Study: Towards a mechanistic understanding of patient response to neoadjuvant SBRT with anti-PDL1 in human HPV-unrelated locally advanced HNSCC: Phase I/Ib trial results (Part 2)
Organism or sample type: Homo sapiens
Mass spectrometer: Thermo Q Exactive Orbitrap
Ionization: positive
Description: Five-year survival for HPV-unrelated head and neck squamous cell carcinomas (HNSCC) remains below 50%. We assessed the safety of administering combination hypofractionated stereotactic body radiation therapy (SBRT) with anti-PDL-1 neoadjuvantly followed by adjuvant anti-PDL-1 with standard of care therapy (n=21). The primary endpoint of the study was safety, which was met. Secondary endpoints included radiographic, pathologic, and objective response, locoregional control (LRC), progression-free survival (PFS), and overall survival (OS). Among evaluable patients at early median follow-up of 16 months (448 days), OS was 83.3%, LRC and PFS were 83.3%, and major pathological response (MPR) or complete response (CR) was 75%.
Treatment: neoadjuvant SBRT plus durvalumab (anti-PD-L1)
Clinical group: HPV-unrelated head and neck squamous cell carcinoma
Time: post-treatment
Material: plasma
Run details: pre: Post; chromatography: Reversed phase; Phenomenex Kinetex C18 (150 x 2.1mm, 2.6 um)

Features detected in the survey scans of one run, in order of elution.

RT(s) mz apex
155 789.617 1.7e4
155 84.057 1.4e4
155 228.007 1.1e4
155 79.990 1.1e4
155 123.941 8.9e3
155 703.571 8.6e3
155 90.507 7.2e3
155 787.663 6.8e3
155 547.355 5.8e3
155 454.162 5.8e3
155 176.952 5.6e3
155 106.950 5.0e3
155 833.648 4.9e3
155 112.021 4.3e3
155 779.538 3.4e3
155 403.967 2.3e3
156 111.522 8.7e3
156 98.961 3.0e3
156 112.896 4.5e3
156 868.542 4.2e3
156 112.519 3.6e3
157 336.326 4.0e3
157 91.504 3.3e3
157 132.035 9.1e3
157 413.136 3.6e3
157 112.021 2.7e3
158 79.021 1.7e3
158 858.598 3.5e3
159 512.415 9.3e3
159 374.302 3.5e3
159 389.973 2.2e3
159 129.066 2.1e3
159 116.082 2.0e3
159 80.948 1.9e5
159 82.945 5.3e4
159 111.519 4.9e4
159 121.974 4.6e4
159 104.107 2.3e4
159 86.096 1.8e4
159 123.971 1.6e4
159 138.906 1.6e4
159 107.967 1.5e4
159 468.389 1.5e4
159 96.922 1.4e4
159 139.915 1.1e4
159 140.904 9.4e3
159 122.924 9.0e3
159 840.525 8.7e3
159 429.318 8.6e3
159 794.605 7.4e3
159 179.933 6.1e3
159 352.321 5.7e3
159 133.530 4.8e3
159 94.065 4.5e3
159 98.919 4.5e3
159 473.344 4.4e3
159 145.033 4.2e3
159 231.928 4.2e3
159 106.001 3.8e3
159 717.525 3.8e3
159 135.003 3.8e3
159 705.589 3.7e3
159 772.524 3.2e3
159 733.612 3.1e3
159 324.326 3.1e3
159 764.556 1.6e3
160 424.363 8.9e3
160 380.336 8.2e3
160 753.588 6.9e3
160 385.292 5.5e3
160 196.865 5.4e3
160 228.232 2.8e3
160 892.544 2.6e3
160 130.522 2.6e3
160 115.087 2.6e3
160 130.096 2.5e3
160 341.266 4.9e3
160 825.558 2.6e3
161 336.310 4.3e3
161 797.083 3.5e3
161 776.558 2.9e3
161 836.615 1.1e4
161 156.991 1.0e4
161 158.986 5.0e3
161 807.634 4.9e3
161 754.591 3.8e3
161 519.325 3.7e3
161 821.586 3.3e3
161 816.586 2.0e3
162 140.068 5.3e3
162 867.543 4.6e3
162 480.308 4.2e3
162 748.527 2.7e3
162 184.018 2.1e3
162 215.125 1.9e3
162 70.048 1.4e3
162 758.567 9.7e3
162 346.009 8.9e3
162 113.017 6.8e3
162 796.580 5.3e3
162 835.665 4.6e3
162 724.546 4.5e3
162 293.097 3.4e3
162 300.289 3.0e3
162 526.376 3.0e3
162 798.091 2.8e3
162 783.068 2.6e3
162 137.096 2.2e3
162 284.910 1.8e3
163 760.584 1.8e5
163 544.339 3.8e4
163 701.558 3.8e4
163 788.611 3.7e4
163 812.613 3.3e4
163 566.320 1.1e4
163 140.986 9.4e3
163 814.686 9.2e3
163 203.933 9.2e3
163 837.619 5.9e3
163 494.324 5.3e3
163 175.954 4.2e3
163 76.039 4.0e3
163 821.084 3.3e3
163 225.196 3.2e3
163 248.056 2.8e3
163 781.618 2.5e3
163 368.388 2.3e3
163 779.602 2.3e3
163 90.055 1.8e3
163 111.020 9.3e4
163 131.533 7.0e4
163 118.086 4.7e4
163 112.018 3.3e4
163 132.531 2.9e4
163 215.983 2.6e4
163 174.957 1.3e4
163 84.057 1.1e4
163 148.935 4.5e3
163 795.607 4.2e3
163 181.930 3.7e3
163 123.092 2.7e3
163 380.255 2.3e3
163 227.154 2.1e3
163 333.334 2.0e3
163 125.972 1.8e3
163 116.071 1.6e3
163 130.050 1.5e3
163 218.919 1.5e3
164 90.507 5.9e3
164 785.586 4.5e3
164 799.544 3.4e3
164 799.668 3.1e3
164 221.994 2.9e3
164 429.372 2.4e3
164 248.169 2.4e3
164 282.168 2.2e3
164 164.143 2.0e3
164 523.359 1.9e3
164 98.071 1.9e3
164 85.067 1.8e3
164 568.339 2.9e4
164 207.017 1.5e4
164 163.133 1.0e4
164 590.321 9.8e3
164 570.457 5.1e3
164 198.017 2.9e3
164 746.568 2.9e3
164 227.015 2.1e3
164 93.057 2.0e3
164 211.946 1.9e3
164 869.542 1.5e3
165 163.001 5.6e3
165 367.991 4.6e3
165 188.978 2.6e3
165 526.430 7.2e3
165 142.967 2.9e3
165 153.045 2.6e3
165 745.593 2.4e3
166 756.553 2.6e4
166 141.983 2.4e4
166 311.305 1.8e4
166 814.624 7.3e3
166 757.621 7.1e3
166 208.015 6.3e3
166 815.692 4.1e3
166 810.092 3.5e3
166 167.999 2.8e3
166 182.018 2.6e3
166 403.967 2.0e3
166 223.988 4.0e4
166 454.292 1.8e4
166 438.378 8.1e3
166 219.976 5.4e3
166 759.572 4.6e3
166 476.274 3.9e3
166 112.519 3.8e3
166 443.334 3.8e3
166 520.339 2.4e3
166 252.174 2.3e3
166 103.095 2.1e3
